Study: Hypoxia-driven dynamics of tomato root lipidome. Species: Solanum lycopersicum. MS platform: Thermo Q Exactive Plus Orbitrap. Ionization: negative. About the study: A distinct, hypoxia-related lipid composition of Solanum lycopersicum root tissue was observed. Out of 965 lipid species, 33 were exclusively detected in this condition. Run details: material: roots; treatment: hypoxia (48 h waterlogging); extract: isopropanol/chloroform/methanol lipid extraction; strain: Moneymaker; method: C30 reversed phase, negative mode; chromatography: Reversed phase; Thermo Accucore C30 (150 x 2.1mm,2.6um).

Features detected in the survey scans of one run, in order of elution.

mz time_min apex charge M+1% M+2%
112.9808 9.58 1.2e5 - - -
158.9897 9.58 7.2e4 - - -
728.5322 9.58 5.7e4 1 40 -
117.9349 9.65 4.4e5 - - -
134.8932 9.65 3.2e5 - - -
113.9248 9.65 2.8e5 - - -
138.0184 9.65 1.2e5 - - -
113.0230 9.66 1.4e5 - - -
100.9245 9.68 1.7e5 - - -
112.9462 9.68 9.0e4 - - -
135.8935 9.69 7.0e4 - - -
113.9248 9.70 3.4e5 - - -
160.9172 9.70 1.3e5 - - -
187.8879 9.70 7.8e4 - - -
201.8583 9.70 5.9e4 - - -
621.4370 9.71 3.2e5 1 42 -
216.8790 9.71 2.7e5 - - -
136.8903 9.71 1.5e5 - - -
112.9446 9.71 9.7e4 - - -
838.4329 9.71 8.7e4 1 46 -
334.8546 9.71 6.3e4 - - -
160.8915 9.71 6.2e4 - - -
117.9349 9.72 5.6e5 - - -
218.8773 9.72 1.7e5 - - -
691.4341 9.72 9.1e4 - - -
188.8869 9.72 8.4e4 - - -
184.8889 9.72 7.8e4 - - -
256.9060 9.72 7.6e4 - - -
159.8928 9.72 6.6e4 - - -
134.8933 9.73 5.5e5 - - -
222.8776 9.73 4.5e5 - - -
220.8769 9.73 3.5e5 - - -
219.8780 9.73 2.8e5 - - -
100.9244 9.73 2.4e5 - - -
200.8581 9.73 2.3e5 - - -
224.8797 9.73 2.0e5 - - -
221.8782 9.73 1.8e5 - - -
259.9005 9.73 1.4e5 - - -
190.8875 9.73 1.3e5 - - -
112.9889 9.73 1.1e5 - - -
336.8555 9.73 9.0e4 1 14 48
333.8558 9.73 5.8e4 - - -
117.9349 9.75 4.4e5 - - -
689.4244 9.75 5.8e4 1 42 -
134.8933 9.76 3.8e5 - - -
791.4947 9.76 7.3e4 1 43 -
806.4966 9.76 5.7e4 1 55 -
784.5129 9.76 5.7e4 1 59 -
113.9875 9.77 4.0e5 - - -
771.5013 9.77 6.0e4 - - -
121.0281 9.80 1.5e5 - - -
770.4977 9.80 1.3e5 - - -
817.4867 9.80 7.8e4 1 50 13
117.9349 9.84 4.0e5 - - -
112.9803 9.84 1.5e5 - - -
810.5289 9.84 1.2e5 1 47 17
112.9804 9.89 1.4e5 - - -
113.9248 9.90 3.8e5 - - -
113.0227 9.90 1.8e5 - - -
789.5156 9.90 9.9e4 1 50 21
112.9882 9.91 1.7e5 - - -
114.9884 9.91 1.0e5 - - -
158.9896 9.91 9.5e4 - - -
261.9140 9.91 5.9e4 - - -
113.9875 9.92 4.9e5 - - -
149.9357 9.92 3.6e5 - - -
114.9326 9.92 2.5e5 - - -
160.9727 9.92 2.3e5 - - -
162.8923 9.92 8.9e4 - - -
342.8549 9.92 7.4e4 - - -
115.9150 9.92 6.0e4 - - -
144.9282 9.92 5.9e4 - - -
158.9675 9.92 5.7e4 - - -
118.9227 9.94 3.8e5 - - -
772.5134 9.94 2.0e5 1 50 14
156.8937 9.94 6.5e4 - - -
160.9343 9.95 1.0e5 - - -
303.8983 9.97 1.9e5 1 26 -
257.9084 9.97 1.3e5 - - -
118.9351 9.97 7.7e4 - - -
115.8786 9.97 5.9e4 - - -
118.9228 9.98 4.2e5 - - -
112.9453 9.98 1.5e5 - - -
729.4713 10.02 1.3e5 1 46 12
145.9255 10.02 1.0e5 - - -
805.4868 10.02 6.8e4 - - -
767.4867 10.03 4.8e5 1 43 13
101.9322 10.03 2.3e5 - - -
115.9152 10.03 6.3e4 - - -
119.9230 10.03 5.9e4 - - -
130.9277 10.04 1.7e5 - - -
210.9158 10.04 8.5e4 - - -
113.0232 10.05 1.6e5 - - -
199.8503 10.05 1.4e5 - - -
130.9277 10.07 1.7e5 - - -
112.9458 10.07 1.5e5 - - -
618.4773 10.07 7.2e4 1 40 -
102.9304 10.07 6.9e4 - - -
156.9799 10.08 3.9e5 - - -
133.9223 10.08 3.8e5 - - -
764.4872 10.08 3.5e5 1 50 13
117.9177 10.08 2.8e5 - - -
100.9245 10.08 2.6e5 - - -
146.9206 10.08 2.1e5 - - -
112.9801 10.08 1.7e5 - - -
213.9100 10.08 1.5e5 - - -
112.9874 10.08 1.2e5 - - -
824.5444 10.08 1.2e5 - - -
146.9265 10.08 1.0e5 - - -
134.9205 10.08 9.5e4 - - -
131.0337 10.08 9.3e4 - - -
115.9151 10.08 7.3e4 - - -
144.9165 10.08 6.2e4 - - -
197.9623 10.08 6.0e4 - - -
294.9502 10.08 5.9e4 - - -
142.9277 10.12 4.2e5 - - -
100.9245 10.12 2.3e5 - - -
160.8915 10.12 6.5e4 - - -
341.8571 10.12 6.0e4 - - -
682.4454 10.15 1.8e5 1 37 -
113.9248 10.16 4.3e5 - - -
114.9326 10.16 2.4e5 - - -
920.5951 10.16 1.8e5 1 54 -
798.5290 10.18 5.5e5 1 47 15
113.9875 10.19 5.3e5 - - -
142.9277 10.19 3.7e5 - - -
722.4767 10.19 1.8e5 1 48 11
115.8794 10.19 5.8e4 - - -
112.9802 10.20 1.7e5 - - -
142.9277 10.21 3.7e5 - - -
144.9166 10.21 5.8e4 - - -
113.9248 10.22 3.9e5 - - -
113.0227 10.22 1.9e5 - - -
118.9254 10.22 1.3e5 - - -
752.5234 10.22 1.1e5 1 44 -
101.9226 10.22 6.9e4 - - -
115.9598 10.22 5.9e4 - - -
158.9676 10.22 5.8e4 - - -
112.9446 10.24 1.3e5 - - -
113.9248 10.26 3.4e5 - - -
793.5111 10.26 8.8e4 - - -
957.5789 10.26 6.0e4 - - -
256.9060 10.27 6.9e4 - - -
115.9153 10.27 6.5e4 - - -
815.4983 10.28 2.3e5 1 50 18
652.4559 10.28 1.6e5 1 38 -
696.4608 10.28 7.1e4 1 32 -
841.5125 10.30 8.9e4 1 60 24
112.9802 10.31 1.6e5 - - -
684.4609 10.31 1.5e5 1 40 -
744.5267 10.31 1.3e5 1 49 -
717.4712 10.31 7.8e4 1 53 14
116.9196 10.33 4.7e5 - - -
248.9602 10.33 1.6e5 - - -
777.5565 10.33 6.5e4 1 33 -
594.4350 10.34 1.2e5 1 58 -
776.5530 10.35 1.1e5 - - -
146.9222 10.36 1.0e5 - - -
526.4474 10.36 8.7e4 - - -
819.5008 10.36 5.6e4 1 51 -
794.4966 10.39 6.3e4 1 51 12
146.9223 10.40 9.6e4 - - -
113.0233 10.42 9.7e4 - - -
112.9804 10.43 8.0e4 - - -
131.0336 10.45 8.8e4 - - -
146.9224 10.45 9.8e4 - - -
887.5134 10.46 3.6e5 1 54 -
146.9224 10.49 1.1e5 - - -
112.9801 10.50 7.3e4 - - -
112.9458 10.50 7.0e4 - - -
787.5323 10.51 2.4e5 1 30 -
841.5124 10.51 9.7e4 1 52 17
113.0231 10.53 8.0e4 - - -
786.5290 10.56 5.0e5 - - -
887.5135 10.59 4.8e5 1 45 15
116.9197 10.60 2.4e5 - - -
112.9800 10.61 8.2e4 - - -
983.5944 10.63 3.9e5 1 62 23
933.5038 10.63 2.2e5 1 60 28
836.5162 10.63 9.0e4 1 54 18
116.9196 10.64 3.4e5 - - -
113.9248 10.65 2.0e5 - - -
231.9312 10.65 1.5e5 - - -
134.8933 10.67 1.4e5 - - -
117.9176 10.68 1.2e5 - - -
113.9248 10.69 2.0e5 - - -
131.9143 10.69 1.0e5 - - -
798.5289 10.70 1.4e5 1 50 12
112.9805 10.70 1.3e5 - - -
710.4764 10.70 9.7e4 1 42 -
145.9224 10.72 5.2e5 - - -
113.9875 10.72 4.2e5 - - -
117.9349 10.72 3.2e5 - - -
156.9799 10.72 2.9e5 - - -
226.9780 10.72 2.4e5 1 6 -
112.9458 10.72 1.2e5 - - -
112.9874 10.72 1.2e5 - - -
173.9252 10.72 1.1e5 - - -
791.5310 10.72 9.1e4 1 40 -
158.9897 10.72 8.2e4 - - -
200.8581 10.72 5.8e4 - - -
212.9102 10.73 4.1e5 - - -
112.9800 10.73 1.3e5 - - -
303.8984 10.73 6.0e4 1 19 -
113.0226 10.74 1.5e5 - - -
112.9450 10.75 1.2e5 - - -
131.0336 10.76 9.6e4 - - -
808.5133 10.76 4.8e5 1 50 15
756.4821 10.77 1.6e5 1 48 -
146.9221 10.78 1.1e5 - - -
158.9896 10.78 6.7e4 - - -
116.9196 10.80 3.7e5 - - -
134.8935 10.82 2.1e5 - - -
113.9248 10.82 1.9e5 - - -
136.8903 10.82 7.5e4 - - -
782.4981 10.82 6.2e4 - - -
765.5153 10.82 5.7e4 1 47 -
113.0230 10.83 1.2e5 - - -
134.8933 10.84 2.1e5 - - -
157.0495 10.84 6.8e4 - - -
600.4667 10.84 6.6e4 1 38 -
819.5014 10.85 1.1e5 1 49 15
740.5266 10.85 1.1e5 1 54 10
145.0494 10.89 2.0e5 1 10 -
812.5451 10.89 1.3e5 - - -
121.0281 10.89 1.2e5 - - -
112.9804 10.90 9.5e4 - - -
158.9896 10.90 6.3e4 - - -
791.5313 10.91 9.4e4 1 52 22
369.3373 10.92 2.5e5 1 26 4
813.5476 10.92 6.8e4 - - -
116.9196 10.95 3.3e5 - - -
698.4766 10.96 3.9e5 1 43 12
836.4172 10.96 6.5e4 1 51 19
112.9456 11.00 8.7e4 - - -
113.0231 11.03 1.0e5 - - -
113.9248 11.04 2.3e5 - - -
158.9672 11.04 6.1e4 - - -
774.5291 11.06 2.5e5 - - -
146.9222 11.06 9.9e4 - - -
112.9803 11.07 9.4e4 - - -
769.5024 11.07 3.3e5 1 47 -
130.9276 11.07 1.2e5 - - -
156.9799 11.08 4.5e5 - - -
731.4868 11.08 1.4e5 1 42 12
843.4116 11.09 7.0e4 1 49 16
117.9349 11.10 4.3e5 - - -
113.9248 11.10 2.7e5 - - -
145.0494 11.11 2.0e5 - - -
829.5114 11.11 9.3e4 1 56 -
112.9445 11.11 8.1e4 - - -
766.5025 11.12 2.7e5 1 55 16
117.9349 11.13 3.7e5 - - -
145.9224 11.14 5.1e5 - - -
740.4873 11.14 1.1e5 1 43 16
158.9895 11.14 6.3e4 - - -
113.0226 11.16 1.3e5 - - -
160.9781 11.16 1.1e5 - - -
838.5601 11.17 3.8e5 1 51 16
117.9176 11.17 2.0e5 - - -
113.9248 11.17 3.5e5 - - -
112.9802 11.17 1.0e5 - - -
112.9807 11.17 9.9e4 - - -
101.9322 11.18 1.9e5 - - -
131.0336 11.18 9.1e4 - - -
118.9351 11.18 6.9e4 - - -
870.5253 11.21 1.1e5 1 61 -
775.5325 11.22 5.5e5 1 45 -
780.5180 11.22 6.9e4 1 45 -
858.4673 11.23 9.4e4 - - -
748.5136 11.24 2.4e5 1 47 41
159.0397 11.24 6.0e4 - - -
156.9799 11.28 5.5e5 1 5 13
117.9351 11.28 4.9e5 - - -
149.9356 11.28 3.4e5 - - -
142.9277 11.28 3.3e5 - - -
130.9277 11.28 1.5e5 - - -
117.9237 11.28 7.3e4 - - -
114.9326 11.33 2.1e5 - - -
100.9244 11.33 2.1e5 1 9 -
687.4802 11.33 1.9e5 - - -
732.4903 11.33 6.6e4 - - -
117.9349 11.34 5.0e5 - - -
724.4924 11.34 2.2e5 1 40 13
117.9177 11.34 2.2e5 - - -
112.9458 11.34 1.4e5 - - -
129.0180 11.34 6.9e4 - - -
101.9226 11.34 6.3e4 - - -
117.9272 11.35 4.6e5 1 8 -
101.9322 11.35 2.2e5 - - -
112.9800 11.35 1.6e5 - - -
131.9143 11.35 1.6e5 1 12 -
121.0281 11.35 1.4e5 - - -
114.9884 11.35 1.1e5 - - -
190.9203 11.35 8.3e4 - - -
795.5267 11.35 8.2e4 - - -
113.9248 11.37 3.7e5 - - -
142.9278 11.37 3.4e5 - - -
133.9223 11.37 3.0e5 1 12 -
145.9300 11.37 2.4e5 - - -
113.0229 11.37 2.0e5 - - -
112.9802 11.37 1.5e5 - - -
118.9254 11.38 1.1e5 - - -
728.4780 11.38 6.7e4 1 48 -
112.9803 11.39 1.5e5 - - -
194.0814 11.39 7.6e4 - - -
817.5141 11.40 2.0e5 1 50 -
336.8555 11.40 8.3e4 - - -
210.9158 11.40 6.8e4 - - -
258.9006 11.42 4.0e5 - - -
303.8984 11.42 1.1e5 1 23 -
146.9265 11.42 8.2e4 - - -
259.9005 11.42 8.1e4 - - -
160.9343 11.42 7.3e4 - - -
134.8933 11.43 2.0e5 - - -
131.9143 11.43 1.7e5 - - -
160.9173 11.43 1.1e5 - - -
199.8503 11.43 8.7e4 - - -
257.9084 11.43 8.5e4 - - -
101.9400 11.43 7.9e4 - - -
162.8923 11.43 7.5e4 - - -
117.9349 11.44 5.3e5 - - -
118.9228 11.44 3.3e5 - - -
100.9245 11.44 2.3e5 - - -
750.5072 11.44 1.8e5 1 45 -
200.8581 11.44 1.4e5 - - -
213.9100 11.44 1.4e5 1 12 -
770.4981 11.44 1.2e5 1 47 10
158.9897 11.44 9.8e4 - - -
271.0159 11.44 6.3e4 - - -
342.8548 11.44 6.1e4 - - -
686.4766 11.46 4.3e5 - - -
173.9252 11.46 1.5e5 - - -
796.5121 11.46 1.4e5 1 43 22
113.0241 11.46 7.2e4 - - -
180.9723 11.46 6.7e4 - - -
682.4874 11.47 9.4e4 1 39 -
248.9602 11.48 1.6e5 - - -
157.0495 11.50 5.8e4 - - -
112.9459 11.56 6.4e4 - - -
112.9808 11.58 6.5e4 - - -
602.4824 11.58 7.5e4 1 39 -
112.9449 11.60 6.0e4 - - -
705.4714 11.61 6.7e4 1 34 -
146.9224 11.67 1.0e5 - - -
889.5295 11.74 9.4e4 1 54 18
100.9321 11.76 3.7e5 - - -
146.9221 11.79 9.2e4 - - -
100.9321 11.80 4.2e5 - - -
742.5476 11.80 4.0e5 1 48 13
935.5200 11.80 6.0e4 1 48 27
985.6101 11.80 2.9e5 1 64 22
113.9874 11.80 1.7e5 - - -
959.5946 11.83 4.6e5 1 55 17
142.9277 11.83 1.2e5 - - -
113.0229 11.83 9.9e4 - - -
112.9802 11.83 8.1e4 - - -
856.5250 11.83 6.5e4 1 58 26
112.9807 11.83 6.4e4 - - -
719.4870 11.84 1.3e5 1 38 14
578.4190 11.84 6.6e4 1 32 -
113.9875 11.85 2.7e5 - - -
113.0239 11.85 5.7e4 - - -
116.9196 11.86 2.7e5 - - -
112.9457 11.88 8.3e4 - - -
112.9444 11.89 7.5e4 - - -
112.9874 11.89 6.5e4 - - -
669.4501 11.90 3.7e5 1 38 -
146.9224 11.90 1.0e5 - - -
117.9176 11.90 8.8e4 - - -
226.9780 11.90 7.2e4 - - -
840.5452 11.92 4.6e5 1 54 14
116.9194 11.92 3.4e5 - - -
784.5134 11.92 2.5e5 1 43 14
113.0229 11.92 1.3e5 - - -
741.4713 11.92 8.4e4 1 47 -
814.5608 11.92 8.4e4 1 54 -
715.4559 11.92 6.0e4 1 43 16
886.5353 11.93 3.2e5 1 60 24
726.5500 11.93 1.1e5 1 53 -
112.9803 11.93 9.2e4 - - -
762.5297 11.93 5.9e4 - - -
113.9875 11.95 3.2e5 - - -
767.5314 11.95 1.5e5 1 44 14
112.9808 11.95 9.3e4 - - -
138.0184 11.95 9.0e4 1 10 -
146.9223 11.95 8.8e4 - - -
158.9896 11.95 6.4e4 - - -
129.0180 11.95 6.4e4 - - -
758.4976 11.95 3.3e5 1 41 11
101.9322 11.95 8.1e4 - - -
859.5339 11.98 3.9e5 1 49 14
113.0234 11.99 9.5e4 - - -
146.9222 12.01 8.0e4 - - -
134.8936 12.02 1.3e5 - - -
145.0494 12.07 1.9e5 - - -
117.9349 12.07 1.8e5 - - -
146.9223 12.07 1.0e5 - - -
116.9196 12.07 2.7e5 - - -
134.8933 12.08 1.9e5 - - -
